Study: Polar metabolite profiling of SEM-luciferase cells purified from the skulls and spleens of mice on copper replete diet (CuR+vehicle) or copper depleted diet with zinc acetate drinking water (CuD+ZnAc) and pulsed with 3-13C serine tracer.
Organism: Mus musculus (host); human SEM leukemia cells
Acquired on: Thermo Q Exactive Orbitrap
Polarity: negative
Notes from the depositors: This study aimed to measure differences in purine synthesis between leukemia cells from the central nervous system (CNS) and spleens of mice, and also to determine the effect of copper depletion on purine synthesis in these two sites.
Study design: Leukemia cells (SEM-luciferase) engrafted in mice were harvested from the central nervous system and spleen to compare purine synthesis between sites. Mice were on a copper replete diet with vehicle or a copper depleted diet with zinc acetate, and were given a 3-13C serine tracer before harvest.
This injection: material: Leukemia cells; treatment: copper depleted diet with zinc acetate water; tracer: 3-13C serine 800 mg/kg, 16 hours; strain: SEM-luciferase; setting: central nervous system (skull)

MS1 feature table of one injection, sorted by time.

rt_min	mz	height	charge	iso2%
5.03	124.994	3.4e6	-	-
5.03	204.086	2.5e6	-	-
5.03	141.985	8.3e5	-	-
5.03	257.936	7.7e5	-	-
5.03	174.015	7.5e5	-	-
5.05	261.975	2.3e6	-	-
5.05	395.009	1.8e6	-	-
5.05	394.917	1.3e6	-	-
5.05	790.974	1.2e6	-	-
5.05	149.047	1.0e6	-	-
5.05	214.120	1.0e6	-	-
5.05	91.029	8.9e5	-	-
5.05	180.989	8.2e5	-	-
5.05	154.982	5.2e5	-	-
5.07	154.058	2.2e6	-	-
5.07	205.160	7.7e5	-	-
5.07	111.986	6.4e5	-	-
5.07	109.983	5.6e5	-	-
5.08	153.992	2.1e6	-	-
5.08	380.988	1.1e6	-	-
5.08	156.996	8.3e5	-	-
5.08	92.998	7.2e5	-	-
5.08	108.004	6.4e5	-	-
5.08	589.778	5.7e5	-	-
5.10	119.035	6.8e5	-	-
5.12	262.989	9.4e5	-	-
5.12	147.020	8.7e5	-	-
5.14	594.980	1.7e6	-	-
5.14	198.015	7.6e5	-	-
5.14	76.748	4.6e5	-	-
5.16	215.988	5.0e5	-	-
5.18	151.981	2.3e6	-	-
5.18	152.036	8.6e5	-	-
5.18	218.975	6.6e5	-	-
5.18	693.130	5.9e5	-	-
5.20	187.042	4.5e6	-	-
5.20	186.046	1.2e6	-	-
5.20	176.984	5.0e5	-	-
5.22	159.030	2.0e6	-	-
5.22	275.059	1.4e6	-	-
